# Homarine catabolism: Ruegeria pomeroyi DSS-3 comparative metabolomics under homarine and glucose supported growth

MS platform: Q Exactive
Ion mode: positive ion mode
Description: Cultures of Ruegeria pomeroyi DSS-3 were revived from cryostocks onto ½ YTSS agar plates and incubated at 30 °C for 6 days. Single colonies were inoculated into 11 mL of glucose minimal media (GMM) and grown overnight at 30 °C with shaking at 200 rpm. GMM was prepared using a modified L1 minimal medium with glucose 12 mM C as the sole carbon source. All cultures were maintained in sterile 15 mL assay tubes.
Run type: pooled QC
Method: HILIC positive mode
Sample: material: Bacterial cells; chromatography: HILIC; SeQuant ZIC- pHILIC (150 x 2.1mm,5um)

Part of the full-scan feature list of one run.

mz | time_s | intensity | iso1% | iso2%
123.1169 | 1285 | 1.9e4 | - | -
62.0608 | 1295 | 1.2e5 | - | -
138.1053 | 1295 | 3.3e4 | - | -
80.0501 | 1296 | 6.5e4 | - | -
123.1169 | 1299 | 1.8e4 | - | -
136.9497 | 1300 | 2.7e4 | - | -
95.0496 | 1302 | 6.5e4 | - | -
123.1169 | 1308 | 2.1e4 | - | -
141.1133 | 1320 | 3.2e4 | - | -
95.0496 | 1322 | 7.0e4 | 9 | -
123.1169 | 1322 | 2.0e4 | - | -
95.0496 | 1330 | 7.2e4 | - | -
123.1169 | 1331 | 1.7e4 | - | -
100.0761 | 1332 | 8.0e4 | - | -
87.0922 | 1333 | 4.1e4 | - | -
156.9906 | 1333 | 1.9e4 | - | -
256.1006 | 1337 | 2.2e4 | - | -
62.0608 | 1338 | 9.5e4 | - | -
119.0397 | 1338 | 3.9e4 | - | -
123.1169 | 1339 | 1.9e4 | - | -
177.0545 | 1344 | 7.9e4 | - | -
150.0266 | 1345 | 2.6e4 | - | -
111.0686 | 1346 | 3.4e4 | - | -
223.0963 | 1349 | 7.0e4 | - | -
141.1133 | 1352 | 3.6e4 | - | -
123.1169 | 1353 | 1.9e4 | - | -
111.0685 | 1356 | 3.0e4 | - | -
123.1169 | 1356 | 1.9e4 | - | -
101.0713 | 1358 | 6.1e4 | - | -
80.0501 | 1358 | 7.2e4 | - | -
141.1133 | 1358 | 3.6e4 | - | -
100.0761 | 1359 | 7.9e4 | - | -
111.0686 | 1361 | 2.9e4 | - | -
62.0608 | 1363 | 9.0e4 | - | -
123.1169 | 1364 | 2.1e4 | - | -
119.0397 | 1366 | 5.3e4 | - | -
123.0553 | 1368 | 6.7e4 | - | -
123.0554 | 1373 | 5.2e4 | - | -
375.9372 | 1374 | 2.9e4 | - | -
123.1168 | 1374 | 2.0e4 | - | -
123.1169 | 1378 | 1.9e4 | - | -
100.0761 | 1380 | 8.0e4 | - | -
221.0168 | 1380 | 2.3e4 | - | -
102.1281 | 1381 | 4.9e4 | - | -
123.1169 | 1383 | 2.2e4 | - | -
123.1169 | 1385 | 2.1e4 | - | -
142.9480 | 1386 | 4.8e4 | - | -
60.0581 | 1387 | 6.9e4 | 9 | -
212.9859 | 1387 | 3.4e4 | - | -
168.9459 | 1387 | 3.0e4 | - | -
297.9599 | 1387 | 3.3e4 | - | -
125.0380 | 1388 | 3.2e4 | - | -
92.0374 | 1388 | 4.0e4 | - | -
197.0086 | 1388 | 2.6e4 | - | -
304.9366 | 1388 | 4.3e4 | - | -
256.9834 | 1388 | 1.8e4 | - | -
165.0672 | 1390 | 2.1e4 | - | -
203.9555 | 1391 | 9.8e4 | - | -
144.9273 | 1392 | 9.5e4 | - | -
74.0607 | 1392 | 8.2e4 | - | -
182.0234 | 1392 | 4.2e4 | - | -
164.9299 | 1392 | 3.5e4 | - | -
122.0064 | 1392 | 3.8e4 | - | -
178.9029 | 1393 | 3.0e4 | - | -
239.9321 | 1393 | 2.0e4 | - | -
218.9840 | 1394 | 3.3e4 | - | -
374.9032 | 1394 | 2.9e4 | - | -
217.9499 | 1394 | 3.6e4 | - | -
92.0373 | 1396 | 3.3e4 | - | -
124.0412 | 1396 | 2.7e4 | - | -
166.0644 | 1398 | 2.9e4 | - | -
101.0713 | 1399 | 7.9e4 | - | -
74.0607 | 1399 | 1.0e5 | - | -
220.9252 | 1399 | 2.3e4 | - | -
219.9826 | 1400 | 1.9e4 | - | -
197.0168 | 1400 | 5.8e4 | - | -
92.0372 | 1402 | 3.1e4 | - | -
74.0607 | 1404 | 1.3e5 | - | -
101.0713 | 1404 | 7.9e4 | - | -
116.0021 | 1406 | 9.2e4 | - | -
92.0373 | 1406 | 2.4e4 | - | -
92.0373 | 1407 | 2.3e4 | - | -
274.9938 | 1409 | 2.1e4 | - | -
452.8812 | 1410 | 2.4e4 | 30 | -
199.9493 | 1414 | 1.8e4 | - | -
311.9446 | 1415 | 2.3e4 | - | -
181.9387 | 1417 | 3.4e4 | - | -
123.1168 | 1418 | 2.7e4 | - | -
351.9372 | 1420 | 3.5e4 | - | -
123.1169 | 1423 | 3.4e4 | - | -
346.9818 | 1424 | 2.7e4 | - | -
453.9024 | 1426 | 2.3e4 | - | -
198.0009 | 1426 | 5.5e4 | - | -
378.9004 | 1426 | 2.8e4 | - | -
142.0974 | 1427 | 2.7e4 | - | -
89.0351 | 1427 | 4.1e4 | - | -
128.0819 | 1429 | 2.5e4 | - | -
98.0717 | 1432 | 1.3e5 | - | -
123.0554 | 1433 | 3.9e4 | - | -
139.0977 | 1434 | 2.4e4 | - | -
